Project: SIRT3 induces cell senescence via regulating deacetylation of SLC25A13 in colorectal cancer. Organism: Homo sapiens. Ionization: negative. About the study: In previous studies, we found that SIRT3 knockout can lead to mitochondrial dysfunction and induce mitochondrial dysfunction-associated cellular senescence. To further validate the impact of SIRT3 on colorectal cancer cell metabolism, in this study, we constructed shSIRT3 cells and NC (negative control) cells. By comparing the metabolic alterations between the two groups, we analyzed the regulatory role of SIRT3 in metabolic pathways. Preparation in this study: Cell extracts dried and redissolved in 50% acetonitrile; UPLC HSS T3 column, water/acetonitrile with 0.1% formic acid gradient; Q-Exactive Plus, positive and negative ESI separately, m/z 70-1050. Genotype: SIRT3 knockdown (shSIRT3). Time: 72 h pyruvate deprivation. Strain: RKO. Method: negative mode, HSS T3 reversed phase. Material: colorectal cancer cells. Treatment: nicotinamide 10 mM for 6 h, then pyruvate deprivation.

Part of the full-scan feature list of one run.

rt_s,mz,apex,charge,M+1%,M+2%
78,283.9015,3.8e5,-,-,-
78,322.9772,2.6e5,-,-,-
78,198.9998,2.5e5,-,-,-
78,304.1138,2.4e5,-,-,-
78,485.0633,2.2e5,-,-,-
78,231.8618,1.9e5,-,-,-
78,560.0545,1.7e5,-,-,-
79,339.9905,6.4e5,-,-,-
79,170.8690,3.7e5,-,-,-
79,430.9394,3.5e5,-,-,-
79,172.8662,2.8e5,-,-,-
79,227.8929,2.5e5,-,-,-
79,506.0415,2.1e5,-,-,-
79,215.1274,2.0e5,-,-,-
79,637.1380,1.9e5,-,-,-
79,300.9952,1.9e5,-,-,-
79,228.0628,1.7e5,-,-,-
80,259.8749,1.1e6,-,-,-
80,116.9266,7.6e5,-,-,-
80,217.8640,5.3e5,-,-,-
80,187.8719,2.4e5,-,-,-
80,346.9747,2.1e5,-,-,-
80,133.0622,1.7e5,-,-,-
80,203.8428,1.7e5,-,-,-
80,332.9804,1.7e5,-,-,-
80,224.9096,1.7e5,-,-,-
80,493.9474,1.6e5,-,-,-
80,304.9906,1.6e5,-,-,-
81,257.8779,1.8e6,-,-,-
81,484.0601,1.1e6,-,-,-
81,221.9011,1.0e6,-,-,-
81,222.9088,7.6e5,-,-,-
81,209.8322,6.9e5,-,-,-
81,201.0000,6.6e5,-,-,-
81,225.8958,5.5e5,-,-,-
81,478.0479,2.6e5,-,-,-
81,244.9901,2.5e5,-,-,-
81,310.9987,2.5e5,-,-,-
81,457.0484,2.5e5,-,-,-
81,408.9747,2.3e5,-,-,-
81,141.0287,2.1e5,-,-,-
81,177.9110,2.0e5,-,-,-
81,399.9670,1.7e5,-,-,-
81,658.1242,1.7e5,-,-,-
82,368.9976,9.2e5,-,-,-
82,293.8545,9.1e5,-,-,-
82,295.8513,8.2e5,-,-,-
82,399.0081,6.7e5,-,-,-
82,118.9967,5.7e5,-,-,-
82,180.8979,4.0e5,-,-,-
82,197.9009,3.5e5,-,-,-
82,223.8980,3.4e5,-,-,-
82,575.1043,3.3e5,-,-,-
82,179.8401,3.1e5,-,-,-
82,297.8486,2.9e5,-,-,-
82,668.0518,2.7e5,-,-,-
82,128.9577,2.7e5,-,-,-
82,252.9621,2.4e5,-,-,-
82,376.0455,2.4e5,-,-,-
82,679.1031,2.2e5,-,-,-
82,224.9057,2.1e5,-,-,-
82,182.8950,1.9e5,-,-,-
82,261.8719,1.9e5,-,-,-
82,363.0322,1.7e5,-,-,-
82,146.0229,1.7e5,-,-,-
83,217.9903,8.1e5,-,-,-
83,456.0643,3.8e5,-,-,-
83,190.9268,3.8e5,-,-,-
83,440.0963,3.1e5,-,-,-
83,651.1086,2.9e5,-,-,-
83,222.9821,2.0e5,-,-,-
83,301.9346,2.0e5,-,-,-
84,429.0562,9.4e5,-,-,-
84,629.1260,5.7e5,-,-,-
84,380.0014,5.0e5,-,-,-
84,420.0198,4.5e5,-,-,-
84,275.8227,4.2e5,-,-,-
84,207.9296,4.2e5,-,-,-
84,273.8260,3.7e5,-,-,-
84,126.8791,2.3e5,-,-,-
84,390.0301,1.9e5,-,-,-
84,232.9378,1.7e5,-,-,-
85,136.9626,5.8e5,-,-,-
85,235.9247,5.3e5,-,-,-
85,112.9804,2.8e5,-,-,-
85,413.0345,2.2e5,-,-,-
85,136.0385,2.1e5,-,-,-
85,128.8761,1.8e5,-,-,-
85,171.0758,1.6e5,-,-,-
86,122.8922,1.0e6,-,-,-
86,159.8582,5.3e5,-,-,-
86,245.0265,5.1e5,-,-,-
86,112.9796,4.6e5,-,-,-
86,124.8893,3.7e5,-,-,-
86,186.9632,3.6e5,-,-,-
86,418.0521,3.5e5,-,-,-
86,247.0922,3.1e5,-,-,-
86,166.8314,2.4e5,-,-,-
86,202.0705,2.0e5,-,-,-
86,178.0492,1.9e5,-,-,-
86,231.0221,1.9e5,-,-,-
87,226.9770,8.2e5,-,-,-
87,125.8711,2.8e5,-,-,-
87,143.0442,1.7e5,-,-,-
87,171.1009,1.6e5,-,-,-
88,116.0334,1.5e6,-,-,-
88,148.9782,1.4e6,-,-,-
88,399.0445,3.9e5,-,-,-
88,251.8618,3.5e5,-,-,-
88,185.0802,3.5e5,-,-,-
88,136.8612,2.5e5,-,-,-
88,144.0283,2.4e5,-,-,-
88,305.9004,2.3e5,-,-,-
88,235.9404,2.1e5,-,-,-
88,124.8926,2.1e5,-,-,-
88,211.8923,1.9e5,-,-,-
88,214.9690,1.9e5,-,-,-
88,432.0084,1.8e5,-,-,-
88,258.9953,1.8e5,-,-,-
88,475.1096,1.6e5,-,-,-
89,101.0225,1.8e6,-,-,-
89,166.0161,9.6e5,-,-,-
89,116.0698,6.0e5,-,-,-
89,159.0644,5.0e5,-,-,-
89,272.9068,2.7e5,-,-,-
89,103.0018,2.7e5,-,-,-
89,225.9137,2.7e5,-,-,-
89,131.0694,2.7e5,-,-,-
89,192.9892,2.4e5,-,-,-
89,216.8927,2.3e5,-,-,-
89,380.0137,2.2e5,-,-,-
89,104.0334,1.9e5,-,-,-
89,342.0584,1.8e5,-,-,-
89,156.9736,1.6e5,-,-,-
90,334.0320,1.6e6,1,13,-
90,290.0423,1.1e6,-,-,-
90,258.0583,5.8e5,-,-,-
90,249.8647,3.5e5,-,-,-
90,641.1142,3.0e5,-,-,-
90,172.0598,2.5e5,-,-,-
90,162.9552,2.3e5,-,-,-
90,90.0286,2.0e5,-,-,-
90,288.9880,1.9e5,-,-,-
90,201.1116,1.6e5,-,-,-
91,131.0331,1.1e6,-,-,-
91,157.8611,8.0e5,-,-,-
91,132.8659,7.6e5,-,-,-
91,200.9636,5.2e5,-,-,-
91,177.0387,4.1e5,-,-,-
91,308.8832,3.7e5,-,-,-
91,217.8818,3.5e5,-,-,-
91,119.9450,3.5e5,-,-,-
91,224.9978,3.0e5,-,-,-
91,327.9274,1.9e5,-,-,-
92,134.0453,2.0e6,-,-,-
92,178.9186,1.9e6,-,-,-
92,215.8847,1.7e6,-,-,-
92,223.9166,9.2e5,-,-,-
92,192.0320,7.7e5,-,-,-
92,226.0472,5.4e5,-,-,-
92,134.8631,5.0e5,-,-,-
92,180.9191,4.5e5,-,-,-
92,189.8564,4.3e5,-,-,-
92,189.0322,4.2e5,-,-,-
92,267.9431,4.2e5,-,-,-
92,214.8956,4.0e5,-,-,-
92,646.0698,3.6e5,-,-,-
92,190.9479,2.2e5,-,-,-
92,299.9535,2.1e5,-,-,-
92,506.9760,1.8e5,-,-,-
92,630.0578,1.7e5,-,-,-
92,208.9816,1.5e6,-,-,-
92,187.8593,7.0e5,-,-,-
92,396.0442,6.8e5,-,-,-
92,306.2469,2.8e5,-,-,-
92,115.9188,2.2e5,-,-,-
92,695.9659,2.1e5,-,-,-
92,290.0979,2.0e5,-,-,-
93,112.0385,1.4e6,-,-,-
93,328.0780,7.3e5,-,-,-
93,374.0034,3.8e5,-,-,-
93,519.0841,3.5e5,-,-,-
93,275.8881,2.8e5,-,-,-
93,152.0335,2.5e5,-,-,-
93,431.9473,2.3e5,-,-,-
94,275.0873,1.2e6,1,11,-
94,190.0163,1.1e6,-,-,-
94,148.0418,7.5e5,-,-,-
94,343.9797,3.6e5,-,-,-
94,396.0699,3.2e5,-,-,-
94,314.0091,2.6e5,-,-,-
94,229.0470,2.4e5,-,-,-
94,137.0337,2.4e5,-,-,-
94,644.0268,2.4e5,-,-,-
94,696.0409,2.3e5,-,-,-
95,325.0427,3.2e5,-,-,-
95,208.9722,3.2e5,-,-,-
95,148.0610,2.9e5,-,-,-
95,380.0484,2.7e5,-,-,-
95,234.9534,2.4e5,-,-,-
95,243.0261,2.3e5,-,-,-
95,158.0133,2.1e5,-,-,-
95,358.0897,2.0e5,-,-,-
95,172.9840,1.9e5,-,-,-
96,229.9510,8.6e5,-,-,-
96,234.9743,6.8e5,-,-,-
96,174.0002,6.7e5,-,-,-
96,332.9596,6.0e5,-,-,-
96,269.0244,4.3e5,-,-,-
96,263.0073,3.8e5,-,-,-
96,322.1129,3.6e5,-,-,-
96,239.0758,3.6e5,-,-,-
96,537.0646,3.6e5,-,-,-
96,280.9800,2.7e5,-,-,-
96,249.0536,2.4e5,-,-,-
96,550.0116,2.1e5,-,-,-
97,232.9742,2.1e6,-,-,-
97,426.0210,1.1e6,1,8,-
97,180.9156,6.6e5,-,-,-
97,203.0657,5.4e5,-,-,-
97,162.0179,3.7e5,-,-,-
97,123.9445,3.5e5,-,-,-
97,144.9574,3.0e5,-,-,-
97,269.0867,2.9e5,-,-,-
97,173.0550,2.4e5,-,-,-
97,141.9106,2.3e5,-,-,-
97,219.9221,2.1e5,-,-,-
98,179.0544,1.0e6,-,-,-
98,89.0278,7.2e5,-,-,-
98,239.9114,5.3e5,-,-,-
98,186.0439,5.2e5,-,-,-
98,146.9641,4.4e5,-,-,-
98,224.0774,3.2e5,-,-,-
98,170.0221,3.2e5,-,-,-
98,304.9336,2.6e5,-,-,-
98,300.9355,2.5e5,-,-,-
98,310.8808,2.4e5,-,-,-
99,217.0105,7.8e5,-,-,-
99,506.1192,4.9e5,-,-,-
99,306.9343,3.9e5,-,-,-
99,99.9239,3.9e5,-,-,-
99,236.9699,3.6e5,-,-,-
99,277.9829,2.7e5,-,-,-
99,233.0764,2.5e5,-,-,-
99,196.0268,2.2e5,-,-,-
100,227.9717,1.1e6,-,-,-
100,243.9666,9.2e5,-,-,-
100,210.0426,3.6e5,-,-,-
100,107.0344,3.4e5,-,-,-
100,339.9979,3.1e5,-,-,-
100,346.1239,3.0e5,-,-,-
100,275.9869,2.9e5,-,-,-
100,150.0995,2.6e5,-,-,-
100,234.9130,2.6e5,-,-,-
101,262.0545,1.8e6,1,7,-
101,155.0080,1.7e6,-,-,-
101,248.0176,8.6e5,-,-,-
101,187.1071,7.1e5,-,-,-
101,330.0417,6.7e5,-,-,-
101,166.0353,6.1e5,-,-,-
101,229.9707,5.4e5,-,-,-
101,328.9604,5.0e5,-,-,-
101,364.0805,5.0e5,-,-,-
101,295.9918,4.2e5,-,-,-
101,286.0159,4.0e5,-,-,-
101,269.9996,3.3e5,-,-,-
101,112.0151,3.2e5,-,-,-
101,470.9994,3.2e5,-,-,-
101,117.0538,3.1e5,-,-,-
101,241.0696,2.9e5,-,-,-
101,406.9768,2.9e5,-,-,-
101,305.9042,2.2e5,-,-,-
102,147.0280,1.9e6,-,-,-
102,89.0500,1.8e6,-,-,-
102,88.9959,1.7e6,-,-,-
102,332.1085,1.7e6,1,8,-
102,335.1081,1.4e6,1,9,-
102,233.9454,1.1e6,-,-,-
102,278.9796,8.5e5,-,-,-
102,779.1027,8.2e5,1,41,-
102,323.0072,5.5e5,-,-,-
102,344.0195,5.3e5,-,-,-
102,89.0291,4.8e5,-,-,-
102,326.9622,4.6e5,-,-,-
102,98.9540,3.6e5,-,-,-
102,435.0405,3.4e5,-,-,-
102,334.9953,3.3e5,-,-,-
102,275.9128,3.0e5,-,-,-
102,291.9938,2.9e5,-,-,-
102,384.0232,2.9e5,-,-,-
102,320.0129,2.9e5,-,-,-
102,221.0107,2.8e5,-,-,-
102,228.9146,1.6e5,-,-,-
103,196.0460,1.8e6,-,-,-
103,151.0373,1.7e6,-,-,-
103,188.9475,1.4e6,-,-,-
103,122.0228,1.4e6,-,-,-
103,218.0280,1.2e6,-,-,-
103,89.0266,1.1e6,-,-,-
103,207.9991,1.1e6,-,-,-
103,336.9911,9.3e5,-,-,-
103,301.0900,7.1e5,-,-,-
103,103.9183,7.0e5,-,-,-
103,201.0499,6.1e5,-,-,-
103,280.0506,5.4e5,-,-,-
103,165.0274,4.8e5,-,-,-
103,293.9921,4.2e5,-,-,-
103,209.9962,4.0e5,-,-,-
103,511.0436,3.4e5,-,-,-
103,295.9714,3.3e5,-,-,-
103,285.9419,2.9e5,-,-,-
103,448.0157,2.6e5,-,-,-
103,108.0183,2.4e5,-,-,-
104,127.0130,1.7e6,-,-,-
104,129.0174,1.2e6,-,-,-
104,363.0966,1.1e6,-,-,-
104,116.9266,1.0e6,-,-,-
104,213.0362,9.5e5,-,-,-
104,149.0324,6.8e5,-,-,-
104,449.0180,4.2e5,-,-,-
104,323.0718,3.0e5,-,-,-
104,273.9153,2.9e5,-,-,-
104,182.0302,2.9e5,-,-,-
104,156.0284,2.8e5,-,-,-
104,341.0375,2.6e5,-,-,-
104,344.0973,2.3e5,-,-,-
105,146.0440,1.6e6,-,-,-
105,288.0824,9.5e5,-,-,-
105,362.0492,9.0e5,-,-,-
105,148.9782,5.5e5,-,-,-
105,465.9694,2.3e5,-,-,-
105,474.0756,2.3e5,-,-,-
105,249.9656,2.0e5,-,-,-
105,242.0768,1.4e6,-,-,-
105,278.0535,1.4e6,-,-,-
105,164.0369,5.3e5,-,-,-
105,279.0834,5.1e5,-,-,-
105,337.9991,4.1e5,-,-,-
105,343.0533,2.1e5,-,-,-
105,145.0124,2.0e5,-,-,-
105,290.9856,2.0e5,-,-,-
106,380.9855,4.3e5,-,-,-
106,143.0079,4.2e5,-,-,-
106,283.9440,3.8e5,-,-,-
106,240.0477,2.6e5,-,-,-
106,373.0276,2.5e5,-,-,-
106,695.9667,2.1e5,-,-,-
107,347.0384,8.9e5,-,-,-
107,173.0186,6.2e5,-,-,-
107,293.9729,5.4e5,-,-,-
107,216.0297,3.6e5,-,-,-
107,302.0979,3.0e5,-,-,-
107,146.9948,2.8e5,-,-,-
107,457.9711,2.3e5,-,-,-
107,300.0710,2.3e5,-,-,-
107,355.0747,1.6e5,-,-,-
108,281.0532,1.8e6,-,-,-
108,424.0745,6.2e5,-,-,-
108,176.0547,4.3e5,-,-,-
108,413.0218,2.6e5,-,-,-
108,345.0087,2.4e5,-,-,-
108,297.9521,1.8e5,-,-,-
109,117.0174,1.8e6,1,4,-
109,127.0130,1.5e6,-,-,-
109,391.0144,7.6e5,-,-,-
109,103.0381,4.7e5,-,-,-
109,293.0435,4.4e5,-,-,-
109,185.9923,2.4e5,-,-,-
109,110.0228,2.2e5,-,-,-
109,292.9652,2.2e5,-,-,-
109,172.0961,1.8e5,-,-,-
109,246.0800,1.8e5,-,-,-
109,164.0336,1.7e5,-,-,-
110,187.0707,1.5e6,-,-,-
110,421.0043,4.8e5,-,-,-
110,199.8034,2.8e5,-,-,-
110,146.0229,2.4e5,-,-,-
110,153.0539,2.4e5,-,-,-
110,674.0725,2.2e5,-,-,-
111,652.0913,9.0e5,1,20,-
111,283.0505,6.4e5,-,-,-
111,175.0230,5.9e5,-,-,-
111,195.8093,5.8e5,-,-,-
111,134.8633,4.3e5,-,-,-
111,647.0612,4.0e5,-,-,-
111,289.0671,2.9e5,-,-,-
111,290.8725,2.5e5,-,-,-
111,282.0567,2.3e5,-,-,-
111,430.9392,2.1e5,-,-,-
111,200.0548,2.1e5,-,-,-
111,396.9733,2.0e5,-,-,-
111,430.0402,1.9e5,-,-,-
111,339.0215,1.6e5,-,-,-
111,413.0345,1.6e5,-,-,-
111,290.0869,1.6e5,-,-,-
112,291.0823,2.0e6,1,14,-
112,132.8659,7.2e5,-,-,-
112,360.0511,6.3e5,-,-,-
112,225.8958,4.5e5,-,-,-
112,197.9007,3.0e5,-,-,-
